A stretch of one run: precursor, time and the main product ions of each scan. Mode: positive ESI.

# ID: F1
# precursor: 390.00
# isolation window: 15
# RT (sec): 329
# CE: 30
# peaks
55.0550 <13>
57.0707 <26>
67.0549 <9>
69.0706 <28>
71.0862 <21>
75.0268 <8>
81.0705 <21>
83.0861 <12>
89.0603 <9>
93.0370 <20>
95.0163 <8>
95.0860 <23>
97.1016 <10>
105.0702 <9>
109.1016 <16>
111.1171 <15>
123.1171 <10>
149.0233 <100>
167.0340 <14>
167.0557 <12>
197.2010 <22>
377.3537 <17>

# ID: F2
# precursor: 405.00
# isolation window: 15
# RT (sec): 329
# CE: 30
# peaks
55.0550 <6>
57.0706 <21>
67.0549 <6>
69.0706 <33>
71.0862 <24>
81.0703 <3>
83.0860 <5>
93.0370 <3>
95.0861 <4>
107.0856 <3>
109.1013 <14>
111.1168 <10>
113.1328 <3>
121.1017 <3>
123.1169 <3>
127.1116 <14>
129.1274 <15>
149.0233 <100>
150.0265 <9>
167.0337 <14>
191.1176 <3>
399.2148 <3>

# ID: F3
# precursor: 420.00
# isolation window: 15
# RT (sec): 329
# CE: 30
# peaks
57.0707 <47>
69.0705 <14>
71.0862 <94>
75.0267 <9>
80.9484 <10>
81.0705 <15>
83.0860 <10>
85.1018 <48>
93.0371 <27>
95.0856 <22>
97.1014 <9>
105.0701 <12>
107.0858 <10>
109.1014 <24>
119.0857 <79>
127.1116 <13>
127.1479 <21>
149.0232 <100>
167.1042 <32>
189.0163 <23>
301.1408 <18>
315.1196 <17>

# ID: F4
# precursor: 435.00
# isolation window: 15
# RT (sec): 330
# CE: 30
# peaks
55.0550 <5>
57.0707 <12>
69.0705 <9>
71.0861 <10>
80.9484 <6>
81.0704 <9>
89.0603 <6>
93.0370 <9>
95.0861 <8>
98.9846 <6>
105.0703 <8>
109.1012 <12>
119.0859 <6>
127.1118 <15>
149.0232 <18>
169.1203 <5>
226.9514 <8>
317.1353 <7>
428.2486 <23>
429.2603 <100>
430.2633 <37>
431.2682 <7>

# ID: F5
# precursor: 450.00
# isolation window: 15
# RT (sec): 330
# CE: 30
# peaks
57.0707 <58>
67.0548 <29>
69.0706 <47>
71.0862 <40>
80.9481 <23>
81.0705 <33>
83.0862 <33>
91.0580 <61>
93.0371 <47>
95.0859 <36>
105.0701 <24>
109.1015 <40>
123.0808 <29>
123.1172 <26>
133.1015 <26>
149.0231 <81>
167.0551 <24>
359.0284 <29>
428.1353 <100>
429.0885 <22>
445.1633 <80>
450.3188 <48>

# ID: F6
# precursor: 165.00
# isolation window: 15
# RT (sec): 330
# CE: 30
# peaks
69.0699 <23>
72.0450 <30>
72.9377 <26>
81.0704 <38>
83.0861 <23>
84.9602 <28>
89.0714 <35>
90.9481 <44>
93.0703 <23>
95.0496 <31>
104.9635 <45>
107.0858 <34>
109.0650 <49>
119.9510 <22>
122.9739 <45>
123.0805 <40>
132.9586 <54>
149.0233 <100>
150.9689 <24>
158.1538 <29>
163.0388 <100>
163.1114 <31>

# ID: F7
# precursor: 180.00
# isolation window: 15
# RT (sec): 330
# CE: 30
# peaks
51.9408 <44>
57.0342 <62>
69.0705 <37>
81.0705 <47>
93.0704 <34>
95.0859 <61>
102.9485 <37>
105.0338 <53>
107.0858 <32>
119.9510 <46>
121.1011 <34>
123.0805 <56>
132.9588 <68>
134.9563 <33>
149.0233 <100>
150.9511 <52>
152.9664 <30>
159.0131 <72>
163.9771 <38>
168.9616 <30>
173.0783 <41>
177.9560 <41>

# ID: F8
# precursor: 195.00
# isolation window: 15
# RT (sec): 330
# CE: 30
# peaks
55.0550 <31>
57.0706 <48>
67.0549 <31>
69.0705 <87>
74.0970 <92>
81.0704 <53>
83.0860 <46>
89.0602 <53>
93.0704 <36>
95.0495 <40>
95.0860 <59>
100.0761 <41>
107.0858 <41>
109.1014 <42>
111.1171 <43>
121.1012 <39>
135.0440 <67>
135.1166 <32>
139.1115 <37>
167.0699 <41>
194.1175 <100>
195.1737 <35>

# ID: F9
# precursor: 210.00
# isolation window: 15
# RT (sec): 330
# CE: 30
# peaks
55.0550 <41>
57.0706 <81>
67.0549 <31>
69.0705 <53>
71.0498 <69>
81.0704 <78>
83.0862 <32>
93.0702 <49>
95.0496 <56>
95.0860 <82>
107.0858 <76>
109.1014 <80>
121.1013 <100>
135.1166 <54>
141.0003 <88>
147.1168 <33>
149.0233 <94>
149.1324 <59>
158.0270 <49>
201.0243 <32>
205.1948 <66>
209.1531 <39>

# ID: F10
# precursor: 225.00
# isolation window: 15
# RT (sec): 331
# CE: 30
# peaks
57.0706 <8>
58.0659 <5>
67.0548 <6>
69.0705 <6>
79.0546 <7>
81.0704 <7>
83.0861 <6>
90.9770 <16>
93.0703 <14>
95.0495 <10>
95.0859 <8>
107.0858 <5>
109.1014 <7>
121.0648 <7>
121.1013 <5>
141.0005 <9>
165.0545 <12>
219.0460 <6>
222.1119 <7>
223.0631 <14>
224.1280 <23>
225.0426 <100>

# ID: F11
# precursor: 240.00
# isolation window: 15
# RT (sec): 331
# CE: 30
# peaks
55.0550 <14>
57.0706 <49>
58.0659 <100>
67.0549 <15>
69.0705 <22>
81.0704 <42>
83.0860 <19>
91.0536 <25>
93.0702 <12>
95.0859 <33>
107.0858 <17>
109.1013 <21>
121.1013 <17>
123.1168 <37>
159.0804 <27>
223.0636 <21>
226.8935 <25>
235.1689 <34>
237.0790 <88>
237.1472 <16>
238.0800 <16>
239.0709 <14>

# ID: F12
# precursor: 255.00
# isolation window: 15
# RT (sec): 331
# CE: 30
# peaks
51.9407 <22>
55.0550 <23>
57.0707 <65>
67.0549 <22>
69.0705 <35>
71.0862 <33>
81.0705 <54>
83.0861 <26>
93.0704 <21>
95.0495 <28>
95.0859 <50>
97.1016 <18>
98.9844 <25>
107.0861 <18>
109.1014 <36>
121.1012 <20>
123.1171 <19>
149.0233 <100>
209.1173 <29>
218.8678 <22>
249.1844 <21>
251.0465 <83>

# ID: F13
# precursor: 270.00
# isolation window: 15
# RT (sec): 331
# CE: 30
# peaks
51.9407 <24>
55.0550 <36>
57.0706 <100>
67.0548 <36>
69.0705 <73>
71.0862 <57>
81.0704 <64>
83.0860 <44>
85.1017 <25>
88.0760 <23>
93.0371 <37>
93.0704 <23>
95.0859 <72>
97.1014 <36>
107.0857 <18>
109.1013 <74>
111.1171 <21>
121.1014 <25>
123.1169 <23>
149.0231 <23>
218.8678 <60>
236.8779 <25>

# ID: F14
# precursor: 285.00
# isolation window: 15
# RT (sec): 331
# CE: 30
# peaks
55.0550 <34>
57.0706 <65>
67.0549 <44>
69.0706 <54>
71.0498 <18>
71.0862 <43>
81.0704 <68>
83.0860 <47>
85.1016 <18>
93.0370 <24>
93.0703 <21>
95.0859 <83>
97.1015 <31>
105.0699 <21>
107.0859 <23>
109.1013 <50>
121.1012 <20>
123.1168 <24>
149.0233 <100>
218.8678 <39>
282.2783 <26>
283.2625 <57>

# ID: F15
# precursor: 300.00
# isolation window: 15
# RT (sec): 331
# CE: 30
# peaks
55.0549 <31>
57.0706 <90>
67.0548 <34>
69.0706 <66>
71.0861 <28>
81.0705 <57>
83.0860 <37>
93.0370 <83>
93.0703 <28>
95.0859 <80>
97.1015 <26>
107.0858 <28>
109.1013 <70>
121.1014 <43>
123.1164 <41>
133.1012 <28>
149.0237 <32>
218.8684 <65>
279.2317 <25>
299.0615 <100>
299.1096 <27>
300.0605 <31>

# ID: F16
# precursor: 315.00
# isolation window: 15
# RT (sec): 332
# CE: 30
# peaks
55.0551 <17>
57.0707 <52>
67.0549 <20>
69.0706 <28>
71.0862 <21>
75.0267 <25>
77.0424 <38>
81.0704 <25>
83.0861 <22>
91.0583 <38>
93.0371 <100>
95.0859 <35>
97.1015 <21>
109.1013 <28>
123.1172 <16>
153.0548 <15>
209.1168 <80>
237.1118 <77>
255.1220 <24>
309.2037 <27>
311.1845 <21>
313.2722 <18>

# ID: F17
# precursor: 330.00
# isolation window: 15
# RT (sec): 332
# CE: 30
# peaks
57.0707 <2>
62.9905 <2>
67.0550 <2>
69.0706 <3>
75.0267 <32>
76.0262 <2>
77.0060 <1>
77.0423 <2>
81.0704 <2>
91.0541 <3>
93.0371 <100>
94.0360 <4>
95.0163 <7>
95.0339 <4>
95.0860 <4>
98.9844 <3>
109.1014 <3>
111.0476 <3>
115.0575 <2>
325.2918 <41>
326.2948 <12>
327.2958 <2>

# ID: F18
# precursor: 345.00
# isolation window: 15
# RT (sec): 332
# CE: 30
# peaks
57.0707 <9>
59.0321 <7>
61.0112 <9>
67.0549 <8>
69.0706 <10>
73.0476 <8>
75.0267 <27>
77.0423 <30>
79.0216 <12>
81.0705 <8>
83.0860 <7>
91.0579 <35>
93.0371 <100>
95.0860 <10>
97.1016 <8>
105.0735 <13>
323.2758 <10>
329.3230 <57>
330.3260 <16>
339.2703 <7>
341.2856 <8>
343.3409 <7>

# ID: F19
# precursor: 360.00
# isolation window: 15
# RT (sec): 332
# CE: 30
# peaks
55.0550 <12>
57.0706 <17>
67.0550 <14>
69.0705 <15>
71.0862 <14>
75.0267 <28>
81.0704 <22>
83.0862 <12>
91.0582 <19>
93.0371 <100>
95.0859 <23>
97.1016 <11>
105.0701 <8>
107.0528 <25>
107.0858 <10>
109.1014 <20>
123.1168 <10>
226.9509 <9>
323.2760 <21>
339.2719 <9>
355.0714 <11>
355.3029 <9>

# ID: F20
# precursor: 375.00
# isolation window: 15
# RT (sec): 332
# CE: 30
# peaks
55.0550 <12>
57.0707 <17>
67.0549 <13>
69.0706 <20>
73.0475 <22>
75.0268 <17>
81.0703 <23>
83.0862 <15>
89.0602 <17>
91.0579 <100>
93.0371 <73>
95.0164 <18>
95.0859 <22>
109.1016 <25>
195.1229 <17>
268.2635 <16>
285.0089 <24>
355.0684 <34>
357.0668 <12>
363.3063 <20>
368.3350 <12>
369.3157 <13>

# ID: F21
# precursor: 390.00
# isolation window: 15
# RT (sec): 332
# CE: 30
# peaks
55.0549 <18>
57.0706 <34>
67.0548 <16>
69.0706 <31>
71.0862 <27>
80.9484 <10>
81.0704 <29>
83.0861 <21>
89.0602 <11>
93.0370 <30>
95.0858 <25>
107.0855 <12>
109.1015 <21>
121.1012 <14>
149.0232 <100>
150.0261 <12>
167.0338 <18>
167.0552 <13>
169.0343 <14>
197.2011 <42>
377.3520 <22>
385.2925 <23>

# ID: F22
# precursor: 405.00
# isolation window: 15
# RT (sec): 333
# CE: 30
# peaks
55.0550 <8>
57.0706 <20>
67.0549 <5>
69.0706 <37>
71.0861 <22>
81.0704 <10>
83.0860 <11>
89.0601 <7>
91.7550 <5>
93.0370 <14>
95.0860 <14>
109.1016 <25>
111.1170 <12>
121.1010 <5>
123.1169 <8>
127.1121 <14>
129.1271 <16>
149.0233 <100>
150.0266 <9>
167.0337 <15>
171.0141 <5>
191.1182 <6>

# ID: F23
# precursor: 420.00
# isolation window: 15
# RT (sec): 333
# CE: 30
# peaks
55.0549 <10>
57.0707 <61>
69.0706 <16>
71.0862 <88>
81.0705 <20>
83.0862 <13>
85.1017 <57>
89.0603 <42>
93.0370 <29>
95.0859 <17>
107.0860 <11>
109.1014 <21>
119.0857 <74>
121.1011 <13>
127.1482 <16>
133.0859 <24>
149.0233 <100>
167.1041 <13>
169.0341 <10>
185.0297 <9>
239.1484 <41>
315.1202 <12>

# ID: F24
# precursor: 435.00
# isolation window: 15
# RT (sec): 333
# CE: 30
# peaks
57.0706 <19>
67.0549 <13>
69.0705 <15>
80.9484 <11>
81.0704 <17>
89.0602 <10>
90.9770 <22>
91.0580 <10>
93.0371 <14>
95.0860 <16>
105.0702 <17>
109.1014 <18>
119.0856 <11>
121.1010 <10>
149.0234 <27>
185.0296 <11>
226.9518 <12>
239.1487 <10>
428.2487 <16>
429.2606 <100>
429.3194 <27>
430.2646 <31>

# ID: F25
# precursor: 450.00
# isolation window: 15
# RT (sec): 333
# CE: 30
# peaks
57.0706 <40>
69.0706 <37>
71.0864 <31>
80.9484 <39>
81.0703 <29>
85.1019 <28>
89.0604 <32>
91.0577 <62>
93.0370 <65>
95.0858 <47>
105.0702 <24>
109.1014 <33>
119.0856 <24>
123.0805 <27>
123.1167 <33>
149.0231 <100>
185.0288 <23>
271.0602 <33>
336.8032 <23>
428.1321 <67>
429.1378 <22>
445.1644 <70>

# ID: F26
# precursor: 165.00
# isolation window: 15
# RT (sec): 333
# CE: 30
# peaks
51.9407 <31>
72.0450 <37>
72.9377 <29>
81.0704 <36>
83.0860 <28>
84.9602 <33>
89.0714 <44>
90.9482 <46>
93.0703 <30>
95.0495 <33>
95.0859 <27>
104.9636 <60>
107.0857 <38>
109.0651 <53>
122.9739 <52>
123.0805 <51>
132.9586 <64>
149.0232 <100>
150.9689 <29>
158.1540 <29>
163.0389 <98>
163.1115 <34>

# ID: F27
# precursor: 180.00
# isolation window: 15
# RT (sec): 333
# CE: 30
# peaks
51.9408 <56>
57.0342 <82>
81.0704 <55>
83.0860 <37>
93.0703 <43>
95.0860 <67>
102.9484 <43>
105.0337 <67>
107.0857 <36>
109.0650 <37>
116.9662 <37>
119.9510 <57>
121.1012 <46>
123.0804 <61>
132.9587 <76>
149.0232 <94>
150.9511 <59>
159.0130 <100>
163.9771 <59>
168.9617 <36>
173.0786 <46>
177.9562 <39>

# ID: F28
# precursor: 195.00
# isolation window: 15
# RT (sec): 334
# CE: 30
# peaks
55.0550 <31>
57.0707 <56>
67.0549 <32>
69.0706 <100>
74.0970 <100>
81.0704 <59>
89.0602 <74>
93.0704 <36>
95.0495 <41>
95.0859 <60>
100.0760 <35>
107.0857 <37>
109.1014 <47>
111.1170 <40>
121.1011 <31>
123.0806 <34>
135.0439 <62>
137.0960 <33>
139.1116 <39>
167.0700 <34>
194.1171 <87>
195.1736 <35>

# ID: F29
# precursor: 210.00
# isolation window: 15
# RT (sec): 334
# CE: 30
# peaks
55.0550 <35>
57.0706 <70>
67.0550 <36>
69.0706 <49>
71.0498 <70>
81.0704 <71>
83.0860 <31>
93.0703 <38>
95.0496 <63>
95.0860 <80>
107.0858 <55>
109.1015 <55>
121.1012 <62>
133.1010 <35>
135.1171 <37>
141.0003 <100>
149.0233 <98>
149.1326 <44>
158.0271 <73>
202.9639 <52>
209.1164 <42>
209.1529 <45>

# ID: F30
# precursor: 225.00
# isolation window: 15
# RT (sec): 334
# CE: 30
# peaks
53.0394 <9>
57.0707 <16>
58.0658 <9>
69.0706 <11>
79.0547 <8>
81.0704 <13>
90.9771 <26>
91.0539 <8>
93.0704 <26>
95.0497 <17>
95.0860 <14>
109.1016 <9>
121.0649 <8>
121.1013 <8>
141.0003 <13>
165.0548 <17>
192.9621 <8>
219.0462 <12>
222.1119 <12>
223.0629 <12>
224.1280 <41>
225.0427 <100>

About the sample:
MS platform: Thermo Q Exactive Orbitrap
Sample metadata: run type: standard; material: small molecule standard mixes; method: positive ion mode, C18 reversed phase; chromatography: Reversed phase; Thermo Hypersil GOLD aQ C18 (100 x 2.1mm,1.9um); pulldowngroup: standards; sample source: standards (STD)
Title: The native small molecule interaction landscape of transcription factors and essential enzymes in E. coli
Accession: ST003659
